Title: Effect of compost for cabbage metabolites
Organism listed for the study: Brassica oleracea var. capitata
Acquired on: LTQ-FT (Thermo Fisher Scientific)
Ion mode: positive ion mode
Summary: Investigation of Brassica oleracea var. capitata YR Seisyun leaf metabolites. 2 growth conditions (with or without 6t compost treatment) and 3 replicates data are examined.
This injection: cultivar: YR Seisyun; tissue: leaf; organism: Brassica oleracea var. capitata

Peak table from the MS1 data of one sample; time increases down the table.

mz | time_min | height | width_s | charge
819.416 | 28.37 | 8.1e3 | 21 | -
188.016 | 28.40 | 2.0e4 | 97 | -
308.000 | 28.44 | 1.5e4 | 14 | -
189.015 | 28.48 | 1.6e4 | 132 | -
143.118 | 28.48 | 8.6e3 | 104 | -
811.440 | 28.48 | 6.7e3 | 30 | -
379.043 | 28.51 | 8.4e3 | 34 | -
726.325 | 28.51 | 8.2e3 | 32 | -
495.113 | 28.55 | 1.6e4 | 16 | -
241.074 | 28.55 | 1.2e4 | 28 | -
381.035 | 28.60 | 3.0e4 | 32 | -
189.016 | 28.60 | 1.3e4 | 18 | -
381.026 | 28.60 | 6.9e3 | 28 | -
117.591 | 28.60 | 5.8e3 | 21 | -
198.185 | 28.64 | 9.1e3 | 26 | -
1133.740 | 28.64 | 9.0e3 | 30 | -
611.266 | 28.64 | 8.0e3 | 14 | -
249.206 | 28.67 | 1.5e4 | 9 | -
142.097 | 28.67 | 9.5e3 | 20 | -
376.020 | 28.67 | 6.2e3 | 31 | -
1104.704 | 28.71 | 8.7e3 | 16 | -
469.348 | 28.75 | 8.2e3 | 24 | -
812.415 | 28.78 | 1.3e4 | 23 | -
189.018 | 28.84 | 1.2e4 | 46 | -
117.590 | 28.84 | 1.1e4 | 44 | -
469.339 | 28.84 | 8.2e3 | 141 | -
1120.647 | 28.84 | 7.7e3 | 10 | -
612.289 | 28.91 | 9.6e3 | 44 | -
380.022 | 28.94 | 2.3e4 | 741 | -
405.208 | 28.98 | 1.0e4 | 83 | -
249.206 | 29.01 | 1.9e4 | 32 | -
143.117 | 29.01 | 9.1e3 | 18 | -
199.029 | 29.06 | 1.2e4 | 56 | -
304.646 | 29.06 | 9.0e3 | 35 | -
381.035 | 29.13 | 2.9e4 | 14 | -
198.185 | 29.13 | 1.1e4 | 30 | -
376.120 | 29.13 | 5.3e3 | 19 | -
188.019 | 29.17 | 2.0e4 | 37 | -
379.043 | 29.17 | 8.4e3 | 50 | -
1104.704 | 29.21 | 1.2e4 | 26 | -
198.185 | 29.21 | 1.1e4 | 33 | -
1124.602 | 29.21 | 9.7e3 | 18 | -
239.211 | 29.21 | 7.9e3 | 18 | -
381.027 | 29.24 | 7.2e3 | 38 | -
1118.765 | 29.24 | 7.0e3 | 26 | -
382.029 | 29.33 | 2.6e4 | 63 | -
541.280 | 29.33 | 2.4e4 | 37 | -
377.046 | 29.33 | 1.1e4 | 26 | -
640.284 | 29.33 | 7.1e3 | 18 | -
1495.796 | 29.37 | 1.8e4 | 113 | -
1126.686 | 29.37 | 8.9e3 | 20 | -
241.074 | 29.40 | 1.3e4 | 52 | -
142.097 | 29.40 | 1.2e4 | 45 | -
143.118 | 29.40 | 7.7e3 | 16 | -
188.016 | 29.44 | 2.0e4 | 32 | -
224.185 | 29.44 | 1.5e4 | 35 | -
304.645 | 29.44 | 7.6e3 | 44 | -
381.035 | 29.47 | 3.1e4 | 24 | -
609.235 | 29.47 | 7.2e3 | 40 | -
610.273 | 29.53 | 2.1e4 | 98 | -
249.206 | 29.53 | 1.9e4 | 26 | -
610.260 | 29.56 | 2.8e4 | 1282 | -
308.000 | 29.56 | 1.1e4 | 14 | -
223.505 | 29.56 | 9.8e3 | 18 | -
726.345 | 29.64 | 1.2e4 | 18 | -
818.370 | 29.64 | 7.0e3 | 30 | -
611.277 | 29.67 | 1.0e4 | 23 | -
843.455 | 29.67 | 8.7e3 | 21 | -
1104.703 | 29.67 | 8.2e3 | 10 | -
1121.731 | 29.76 | 1.6e4 | 12 | -
405.200 | 29.76 | 9.2e3 | 100 | -
378.017 | 29.76 | 6.1e3 | 24 | -
381.035 | 29.79 | 3.1e4 | 16 | -
188.020 | 29.83 | 1.8e4 | 24 | -
1147.757 | 29.83 | 1.3e4 | 28 | -
198.185 | 29.83 | 9.7e3 | 32 | -
304.646 | 29.83 | 9.7e3 | 28 | -
541.280 | 29.87 | 3.0e4 | 37 | -
641.270 | 29.87 | 1.8e4 | 16 | -
117.590 | 29.87 | 1.2e4 | 56 | -
812.418 | 29.87 | 1.2e4 | 63 | -
223.507 | 29.87 | 1.2e4 | 40 | -
391.284 | 29.87 | 8.7e3 | 31 | -
239.212 | 29.87 | 7.7e3 | 20 | -
188.016 | 29.90 | 2.1e4 | 56 | -
377.045 | 29.90 | 6.8e3 | 16 | -
609.234 | 29.90 | 5.7e3 | 14 | -
627.245 | 29.99 | 2.1e4 | 12 | -
811.876 | 29.99 | 6.4e3 | 14 | -
382.029 | 30.03 | 2.5e4 | 46 | -
249.206 | 30.03 | 1.6e4 | 14 | -
304.645 | 30.06 | 9.2e3 | 39 | -
381.035 | 30.10 | 3.0e4 | 21 | -
308.000 | 30.10 | 2.1e4 | 30 | -
198.185 | 30.10 | 1.1e4 | 32 | -
117.590 | 30.13 | 1.0e4 | 56 | -
629.260 | 30.17 | 2.3e4 | 10 | -
579.269 | 30.17 | 7.7e3 | 16 | -
224.185 | 30.22 | 1.6e4 | 14 | -
241.074 | 30.22 | 1.5e4 | 32 | -
309.997 | 30.22 | 1.5e4 | 101 | -
727.323 | 30.22 | 4.3e3 | 18 | -
188.019 | 30.26 | 2.0e4 | 58 | -
249.206 | 30.26 | 1.5e4 | 16 | -
1119.648 | 30.26 | 1.3e4 | 67 | -
189.017 | 30.26 | 1.2e4 | 42 | -
610.305 | 30.26 | 1.1e4 | 180 | -
1133.740 | 30.26 | 8.8e3 | 78 | -
540.604 | 30.33 | 1.3e4 | 51 | -
1102.621 | 30.33 | 9.8e3 | 30 | -
811.440 | 30.33 | 6.1e3 | 64 | -
224.185 | 30.40 | 1.5e4 | 12 | -
199.029 | 30.45 | 9.8e3 | 21 | -
1123.718 | 30.49 | 8.4e3 | 40 | -
381.026 | 30.53 | 6.9e3 | 58 | -
381.035 | 30.56 | 3.0e4 | 33 | -
188.019 | 30.56 | 1.7e4 | 30 | -
1141.655 | 30.56 | 1.1e4 | 95 | -
189.015 | 30.60 | 1.6e4 | 59 | -
189.018 | 30.60 | 1.3e4 | 23 | -
540.593 | 30.60 | 1.2e4 | 120 | -
188.016 | 30.63 | 1.9e4 | 15 | -
612.289 | 30.69 | 1.2e4 | 95 | -
378.017 | 30.69 | 6.9e3 | 128 | -
541.281 | 30.72 | 2.7e4 | 48 | -
224.185 | 30.72 | 1.5e4 | 35 | -
540.927 | 30.72 | 9.6e3 | 100 | -
239.211 | 30.72 | 9.0e3 | 65 | -
811.439 | 30.72 | 8.6e3 | 37 | -
551.853 | 30.77 | 2.0e4 | 47 | -
469.348 | 30.77 | 7.0e3 | 21 | -
382.029 | 30.81 | 2.4e4 | 62 | -
540.938 | 30.81 | 1.0e4 | 12 | -
380.037 | 30.84 | 1.7e4 | 49 | -
379.029 | 30.84 | 1.3e4 | 124 | -
608.267 | 30.84 | 1.2e4 | 31 | -
304.641 | 30.88 | 2.0e4 | 365 | -
1495.788 | 30.88 | 1.6e4 | 71 | -
308.000 | 30.88 | 1.5e4 | 36 | -
199.029 | 30.95 | 1.5e4 | 14 | -
189.015 | 30.95 | 1.3e4 | 40 | -
189.017 | 30.95 | 1.3e4 | 51 | -
611.277 | 30.95 | 5.8e3 | 14 | -
810.954 | 31.04 | 1.2e4 | 27 | -
559.363 | 31.04 | 1.2e4 | 101 | -
405.201 | 31.04 | 8.8e3 | 31 | -
579.270 | 31.04 | 7.9e3 | 30 | -
405.196 | 31.08 | 1.3e4 | 117 | -
117.591 | 31.08 | 1.1e4 | 25 | -
381.035 | 31.11 | 3.5e4 | 17 | -
811.376 | 31.11 | 2.1e4 | 453 | -
195.087 | 31.11 | 7.8e3 | 16 | -
495.114 | 31.15 | 2.1e4 | 50 | -
224.185 | 31.15 | 1.4e4 | 29 | -
241.074 | 31.15 | 1.2e4 | 87 | -
540.604 | 31.15 | 1.2e4 | 40 | -
142.097 | 31.15 | 1.2e4 | 18 | -
117.590 | 31.18 | 1.0e4 | 76 | -
811.902 | 31.22 | 1.2e4 | 93 | -
304.636 | 31.25 | 1.3e4 | 57 | -
405.459 | 31.33 | 5.5e3 | 13 | -
381.035 | 31.36 | 3.5e4 | 24 | -
610.273 | 31.36 | 1.9e4 | 37 | -
1123.720 | 31.36 | 1.1e4 | 24 | -
382.029 | 31.40 | 1.7e4 | 22 | -
1104.704 | 31.40 | 1.4e4 | 39 | -
199.029 | 31.40 | 1.2e4 | 33 | -
1101.735 | 31.40 | 9.8e3 | 26 | -
308.000 | 31.43 | 1.4e4 | 32 | -
811.877 | 31.43 | 8.5e3 | 9 | -
267.236 | 31.43 | 7.2e3 | 13 | -
612.208 | 31.47 | 2.4e4 | 164 | -
551.331 | 31.47 | 6.7e3 | 15 | -
812.419 | 31.51 | 1.7e4 | 30 | -
249.206 | 31.54 | 2.1e4 | 30 | -
315.093 | 31.54 | 1.0e4 | 127 | -
1147.756 | 31.54 | 9.1e3 | 26 | -
664.491 | 31.54 | 8.2e3 | 28 | -
1120.646 | 31.58 | 8.4e3 | 84 | -
1141.657 | 31.58 | 8.1e3 | 30 | -
376.020 | 31.58 | 5.7e3 | 19 | -
493.116 | 31.61 | 1.5e4 | 41 | -
1118.764 | 31.61 | 1.3e4 | 62 | -
726.345 | 31.61 | 9.5e3 | 39 | -
117.589 | 31.65 | 1.3e4 | 28 | -
1102.622 | 31.65 | 1.0e4 | 65 | -
540.622 | 31.65 | 7.2e3 | 15 | -
382.029 | 31.69 | 2.3e4 | 43 | -
1034.508 | 31.69 | 1.3e4 | 17 | -
540.604 | 31.69 | 9.8e3 | 17 | -
304.646 | 31.69 | 9.3e3 | 19 | -
189.018 | 31.72 | 1.5e4 | 39 | -
608.267 | 31.72 | 1.1e4 | 32 | -
142.097 | 31.72 | 1.0e4 | 35 | -
1119.766 | 31.76 | 9.1e3 | 50 | -
235.173 | 31.76 | 8.7e3 | 107 | -
405.201 | 31.76 | 8.6e3 | 52 | -
811.439 | 31.76 | 6.8e3 | 22 | -
610.211 | 31.80 | 1.5e4 | 58 | -
309.997 | 31.80 | 1.3e4 | 30 | -
